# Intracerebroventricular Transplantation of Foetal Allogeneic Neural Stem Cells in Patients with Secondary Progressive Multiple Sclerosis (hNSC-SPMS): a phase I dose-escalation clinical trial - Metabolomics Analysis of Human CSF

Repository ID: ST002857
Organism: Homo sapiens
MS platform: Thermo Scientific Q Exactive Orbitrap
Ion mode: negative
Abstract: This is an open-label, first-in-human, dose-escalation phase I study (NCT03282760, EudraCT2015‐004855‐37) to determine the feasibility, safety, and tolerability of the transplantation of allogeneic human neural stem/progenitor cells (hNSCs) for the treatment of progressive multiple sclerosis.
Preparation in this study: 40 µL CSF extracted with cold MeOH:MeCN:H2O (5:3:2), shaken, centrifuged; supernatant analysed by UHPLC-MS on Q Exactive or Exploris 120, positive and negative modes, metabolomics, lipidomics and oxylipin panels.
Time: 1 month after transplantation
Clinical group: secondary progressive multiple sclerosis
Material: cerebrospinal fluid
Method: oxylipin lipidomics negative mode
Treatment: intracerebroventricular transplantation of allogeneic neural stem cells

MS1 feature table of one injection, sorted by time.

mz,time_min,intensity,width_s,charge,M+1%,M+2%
115.9194,0.74,1.7e5,4,-,-,-
151.0250,0.74,1.4e5,6,-,-,-
148.0505,0.74,1.3e5,4,-,-,-
201.0340,0.74,1.1e5,4,-,-,-
121.0394,0.74,9.1e4,3,-,-,-
150.0662,0.74,2.1e5,4,-,-,-
164.9263,0.74,1.3e5,3,-,-,-
252.9012,0.74,9.7e4,2,-,-,-
207.0504,0.75,1.5e5,7,-,-,-
254.8984,0.75,9.0e4,1,-,-,-
137.0708,0.75,8.4e4,7,-,-,-
183.0151,0.76,6.2e4,4,-,-,-
787.4699,0.76,5.9e4,2,-,-,-
242.9785,0.76,5.3e4,3,-,-,-
566.7782,0.76,5.2e4,2,-,-,-
468.6907,0.76,4.7e4,2,-,-,-
116.0703,0.76,3.9e4,2,-,-,-
226.9960,0.77,1.5e5,8,-,-,-
166.8343,0.77,1.3e5,2,-,-,-
180.0657,0.77,1.1e5,7,-,-,-
228.9521,0.77,6.2e4,3,-,-,-
112.0503,0.77,4.3e4,2,-,-,-
341.8945,0.77,2.0e5,2,-,-,-
172.8291,0.77,2.0e5,3,-,-,-
339.8976,0.77,2.0e5,3,-,-,-
168.8352,0.77,1.8e5,3,-,-,-
135.8936,0.77,1.2e5,3,-,-,-
267.9442,0.77,9.0e4,3,-,-,-
343.8916,0.77,6.4e4,2,-,-,-
355.8924,0.77,6.3e4,5,-,-,-
174.8280,0.77,6.2e4,2,-,-,-
307.9151,0.77,5.6e4,2,-,-,-
624.7364,0.77,4.7e4,2,-,-,-
137.8906,0.77,4.0e4,1,-,-,-
260.7869,0.78,2.9e5,4,-,-,-
255.8220,0.78,2.5e5,5,-,-,-
257.8190,0.78,2.3e5,5,-,-,-
253.8427,0.78,2.1e5,4,-,-,-
255.8397,0.78,2.0e5,4,-,-,-
320.7426,0.78,1.8e5,4,-,-,-
217.8654,0.78,1.2e5,5,-,-,-
219.8449,0.78,1.1e5,6,-,-,-
259.8161,0.78,1.0e5,4,-,-,-
169.8333,0.78,9.3e4,4,-,-,-
257.8368,0.78,8.1e4,3,-,-,-
612.5323,0.78,8.0e4,3,-,-,-
133.8858,0.78,7.6e4,4,-,-,-
219.8624,0.78,6.7e4,2,-,-,-
670.4911,0.78,6.7e4,3,-,-,-
308.7594,0.78,6.7e4,4,-,-,-
672.4883,0.78,6.3e4,3,-,-,-
118.9256,0.78,6.2e4,4,-,-,-
132.8989,0.78,5.1e4,2,-,-,-
540.5939,0.78,4.8e4,2,-,-,-
230.9494,0.78,3.6e4,3,-,-,-
304.7650,0.79,1.5e5,5,-,-,-
556.5709,0.79,1.1e5,3,-,-,-
232.9880,0.79,1.1e5,5,-,-,-
436.6596,0.79,1.0e5,3,-,-,-
266.7782,0.79,1.0e5,3,-,-,-
614.5294,0.79,9.9e4,3,-,-,-
157.8619,0.79,9.7e4,6,-,-,-
496.6154,0.79,9.6e4,3,-,-,-
318.7455,0.79,9.5e4,4,-,-,-
244.8091,0.79,9.2e4,4,-,-,-
378.7010,0.79,8.4e4,3,-,-,-
552.5767,0.79,8.1e4,3,-,-,-
302.7678,0.79,8.0e4,4,-,-,-
494.6181,0.79,7.8e4,3,-,-,-
498.6121,0.79,7.7e4,3,-,-,-
324.7367,0.79,7.2e4,3,-,-,-
380.6981,0.79,7.1e4,3,-,-,-
212.0201,0.79,6.5e4,4,-,-,-
610.5349,0.79,6.3e4,3,-,-,-
178.8580,0.79,6.1e4,5,-,-,-
364.7204,0.79,6.0e4,4,-,-,-
177.8590,0.79,5.6e4,5,-,-,-
422.6792,0.79,5.2e4,4,-,-,-
228.9930,0.79,4.8e4,3,-,-,-
171.8304,0.79,4.1e4,4,-,-,-
188.8470,0.79,4.0e4,3,-,-,-
259.0224,0.79,3.2e4,4,-,-,-
322.7396,0.79,1.5e5,3,-,-,-
554.5738,0.79,1.4e5,3,-,-,-
438.6565,0.79,1.2e5,4,-,-,-
197.5202,0.79,1.0e5,3,-,-,-
195.5276,0.79,8.3e4,3,-,-,-
159.8441,0.79,7.1e4,4,-,-,-
204.8247,0.79,7.0e4,3,-,-,-
174.8601,0.79,6.9e4,4,-,-,-
202.8275,0.79,6.8e4,3,-,-,-
440.6551,0.79,6.7e4,3,-,-,-
154.8677,0.79,6.6e4,2,-,-,-
114.9327,0.79,6.3e4,5,-,-,-
558.5690,0.79,6.2e4,3,-,-,-
362.7237,0.79,5.0e4,4,-,-,-
366.8640,0.79,4.7e4,4,-,-,-
226.8159,0.79,4.4e4,4,-,-,-
206.8218,0.79,3.9e4,2,-,-,-
434.6624,0.79,3.7e4,2,-,-,-
